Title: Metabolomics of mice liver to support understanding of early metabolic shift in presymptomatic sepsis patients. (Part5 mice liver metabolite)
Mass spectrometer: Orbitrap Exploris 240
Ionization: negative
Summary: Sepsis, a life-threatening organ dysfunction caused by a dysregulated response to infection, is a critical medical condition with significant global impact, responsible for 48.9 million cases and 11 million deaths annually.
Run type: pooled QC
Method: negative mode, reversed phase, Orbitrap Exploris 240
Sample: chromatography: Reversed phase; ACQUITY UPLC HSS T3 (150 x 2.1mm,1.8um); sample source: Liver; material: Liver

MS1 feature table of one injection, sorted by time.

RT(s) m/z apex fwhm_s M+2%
783 610.810 4.3e4 64 -
784 550.800 4.2e4 24 -
785 147.939 4.3e4 26 -
785 123.902 2.7e5 85 -
785 518.831 4.3e4 32 -
785 124.891 4.0e4 5 -
786 102.934 6.7e4 3 -
786 289.895 4.5e4 16 -
787 304.915 4.4e4 4 -
787 250.884 4.0e4 61 -
788 327.831 4.7e4 73 -
788 598.855 4.7e4 49 -
789 102.933 6.8e4 4 -
791 754.741 5.8e4 21 -
791 201.867 5.4e4 7 -
791 288.936 4.0e4 11 -
791 284.878 3.9e4 9 -
792 209.919 4.9e4 5 -
793 102.933 7.7e4 3 -
793 212.921 5.9e4 35 -
793 738.767 5.1e4 60 -
794 544.819 4.6e4 12 -
794 318.798 4.1e4 17 -
794 199.887 4.1e4 5 -
795 172.894 3.9e4 43 -
795 102.934 7.9e4 7 -
795 186.934 3.9e4 13 -
798 126.874 4.7e4 32 -
798 468.816 4.6e4 24 -
799 624.755 4.0e4 8 -
801 223.902 1.4e5 32 -
801 260.917 5.6e4 122 -
801 124.891 4.8e4 58 -
801 357.922 4.5e4 38 -
801 187.098 3.9e4 4 -
802 672.780 4.1e4 22 -
803 198.932 4.6e4 49 -
803 191.932 4.8e4 68 -
803 251.938 4.2e4 40 -
803 582.881 4.1e4 38 -
803 611.717 4.0e4 6 -
804 350.858 2.2e5 7 -
804 285.853 4.3e4 43 -
804 216.870 4.0e4 11 -
805 598.854 4.5e4 45 -
805 526.810 4.2e4 16 -
806 500.785 2.2e5 3 -
806 183.856 2.1e5 3 -
806 498.785 1.9e5 4 -
806 98.939 1.9e5 3 -
806 145.923 1.8e5 3 -
806 219.951 1.7e5 36 -
806 469.782 1.6e5 5 -
806 132.923 1.4e5 5 -
806 561.866 1.3e5 5 -
806 158.939 1.2e5 9 -
806 201.867 1.1e5 4 -
806 597.791 1.1e5 5 -
806 241.914 1.0e5 3 -
806 114.949 1.0e5 11 -
806 202.929 8.9e4 9 -
806 229.862 7.0e4 6 -
806 496.790 5.5e4 64 -
806 235.827 5.2e4 13 -
806 186.934 4.8e4 28 -
806 142.929 4.8e4 10 -
806 418.846 4.8e4 36 -
806 342.825 4.7e4 31 -
806 550.799 4.4e4 19 -
807 102.934 7.5e4 7 -
807 154.974 4.1e4 52 -
807 462.878 7.9e4 12 -
808 452.923 5.2e4 22 -
809 209.923 1.0e5 3 -
810 309.857 5.5e4 67 -
810 274.960 4.4e4 175 -
811 183.856 9.5e4 3 -
811 259.873 4.1e4 5 -
812 515.823 1.7e5 3 -
812 262.858 6.3e4 4 -
812 231.871 4.4e4 49 -
812 417.848 4.0e4 3 -
813 102.933 6.5e4 3 -
813 489.826 4.6e4 38 -
813 343.893 3.9e4 5 -
814 365.884 4.2e4 70 -
814 302.874 4.2e4 18 -
816 102.934 7.4e4 9 -
816 142.929 4.3e4 11 -
816 793.691 4.0e4 11 -
817 738.767 4.6e4 38 -
818 218.952 4.0e4 14 -
818 271.874 4.3e4 20 -
818 522.777 4.0e4 20 -
819 263.866 5.4e4 18 -
819 372.901 3.9e4 28 -
820 393.894 4.4e4 97 -
820 654.721 4.2e4 7 -
820 290.890 3.9e4 30 -
820 524.776 6.0e4 54 -
820 191.946 4.4e4 21 -
820 463.890 3.9e4 35 -
820 624.755 3.9e4 23 -
821 384.874 4.8e4 30 -
822 250.884 5.0e4 18 -
822 145.925 4.1e4 15 -
823 164.895 4.4e4 3 -
824 342.825 4.2e4 11 -
825 200.859 1.7e5 3 -
826 102.934 9.3e4 7 -
826 451.808 4.4e4 16 -
827 223.902 1.6e5 19 -
828 308.864 4.7e4 41 -
828 166.994 4.4e4 49 -
828 544.819 4.1e4 49 -
828 155.897 4.0e4 43 -
829 141.936 4.1e4 35 -
830 102.934 8.5e4 7 -
830 206.855 4.7e4 89 -
830 778.712 3.9e4 31 -
830 154.974 4.4e4 7 -
832 210.867 5.4e4 53 -
832 156.895 5.2e4 40 -
832 348.839 4.0e4 30 -
832 557.871 4.0e4 24 -
833 223.902 1.2e5 6 -
834 464.164 4.2e4 26 -
835 793.692 3.9e4 37 -
836 223.902 1.4e5 5 -
836 193.840 3.9e4 64 -
837 102.934 7.8e4 5 -
837 147.935 4.6e4 37 -
837 224.909 4.4e4 28 -
837 463.890 4.0e4 21 -
837 186.934 3.9e4 3 -
838 270.971 5.0e4 52 -
838 474.781 4.0e4 20 -
839 349.867 5.2e4 37 -
839 212.921 5.7e4 12 -
841 175.962 5.9e4 10 -
841 233.890 4.5e4 149 -
842 191.932 5.0e4 10 -
842 573.789 4.2e4 21 -
843 178.904 4.0e4 20 -
843 289.895 4.6e4 37 -
844 200.859 1.9e5 3 -
844 367.877 4.2e4 30 -
844 349.903 4.1e4 39 -
845 182.902 4.1e4 53 -
846 384.874 4.1e4 9 -
847 250.884 3.9e4 16 -
847 199.887 4.0e4 4 -
848 619.767 4.5e4 91 -
849 154.974 4.4e4 20 -
850 306.908 4.2e4 5 -
851 468.816 4.0e4 15 -
851 241.914 8.3e4 4 -
851 165.894 4.1e4 7 -
853 365.884 6.0e4 10 -
853 304.916 6.3e4 22 -
853 604.792 5.3e4 30 -
853 339.807 5.1e4 28 -
853 342.854 4.4e4 49 -
855 462.878 6.7e4 5 -
855 191.932 4.9e4 3 -
855 611.717 3.9e4 19 -
855 754.740 4.6e4 26 -
856 235.827 4.2e4 9 -
856 199.851 3.9e4 9 -
857 538.827 4.2e4 5 -
857 372.901 4.1e4 11 -
857 518.832 4.0e4 18 -
859 123.902 2.5e5 18 -
859 216.870 3.9e4 6 -
861 404.161 5.2e4 12 -
861 174.952 4.5e4 44 -
861 306.925 4.3e4 10 -
861 397.138 4.1e4 16 -
862 445.239 8.6e4 15 -
862 440.156 6.3e4 14 -
862 126.874 4.5e4 57 -
863 553.876 4.3e4 30 -
863 446.103 6.1e4 18 -
863 471.200 5.1e4 8 -
864 402.164 1.4e5 12 -
864 633.167 8.6e4 12 -
864 575.125 7.1e4 10 -
864 503.156 6.3e4 14 -
865 419.240 4.8e4 8 -
865 565.096 4.7e4 7 -
866 470.198 1.2e5 10 -
866 487.170 8.4e4 16 -
866 473.191 8.4e4 12 -
866 340.203 4.5e4 12 -
866 403.166 4.2e4 10 -
866 587.126 4.0e4 10 -
866 544.818 3.9e4 7 -
866 712.459 8.2e4 10 -
866 283.264 4.7e4 8 -
866 155.897 4.3e4 11 -
866 538.186 4.3e4 10 -
866 542.180 4.1e4 12 -
867 464.164 2.5e5 12 36
867 454.135 1.7e5 13 59
867 450.184 1.6e5 12 32
867 477.141 4.8e4 10 -
867 417.849 4.6e4 5 -
867 500.156 4.4e4 10 -
867 442.152 4.2e4 14 -
868 460.213 2.3e5 13 -
868 383.190 1.7e5 10 -
868 444.106 7.4e4 14 -
868 491.182 4.0e4 5 -
868 278.890 3.9e4 26 -
868 261.881 3.9e4 26 -
868 425.170 1.9e5 12 -
869 515.823 2.3e5 5 -
869 98.939 2.1e5 4 -
869 132.923 1.3e5 4 -
869 527.808 1.3e5 6 -
869 183.856 1.1e5 5 -
869 102.932 9.8e4 3 -
869 201.859 9.1e4 3 -
869 201.866 6.3e4 19 -
869 591.120 6.0e4 14 -
869 199.851 5.5e4 12 -
869 259.872 5.3e4 9 -
869 634.170 4.8e4 8 -
869 142.929 4.4e4 15 -
869 414.196 4.1e4 12 -
869 410.198 4.1e4 11 -
870 338.874 1.6e5 4 -
870 660.710 1.3e5 5 -
870 500.785 9.9e4 5 -
870 350.858 8.4e4 5 -
870 175.962 6.6e4 7 -
870 174.926 5.5e4 28 -
870 89.941 4.7e4 172 -
870 191.936 4.1e4 3 -
870 610.810 3.9e4 69 -
870 501.155 4.1e4 14 -
871 372.901 4.6e4 12 -
871 325.907 4.1e4 19 -
871 598.854 3.9e4 49 -
873 489.826 4.7e4 28 -
874 136.872 3.9e4 74 -
875 342.854 4.3e4 7 -
876 289.895 4.7e4 24 -
876 654.721 3.9e4 24 -
877 147.935 4.6e4 4 -
878 594.838 4.0e4 16 -
878 462.879 6.3e4 3 -
878 384.873 4.9e4 3 -
878 308.864 4.1e4 10 -
880 672.780 4.1e4 84 -
881 527.808 2.7e5 3 -
881 219.951 1.8e5 53 -
881 500.785 1.7e5 3 -
881 350.858 1.6e5 5 -
881 132.923 1.4e5 3 -
881 262.859 1.2e5 3 -
881 561.866 9.7e4 5 -
881 199.851 5.5e4 18 -
881 482.811 5.1e4 10 -
881 202.929 4.7e4 6 -
882 126.874 4.7e4 18 -
883 250.884 4.1e4 15 -
883 468.817 4.8e4 14 -
883 349.903 4.3e4 26 -
884 610.810 4.4e4 11 -
886 583.811 4.5e4 5 -
887 201.867 4.6e4 6 -
887 181.907 4.4e4 24 -
887 259.872 4.8e4 10 -
891 218.868 4.0e4 15 -
893 754.078 3.9e4 7 -
896 385.163 4.1e4 5 -
896 178.961 4.0e4 3 -
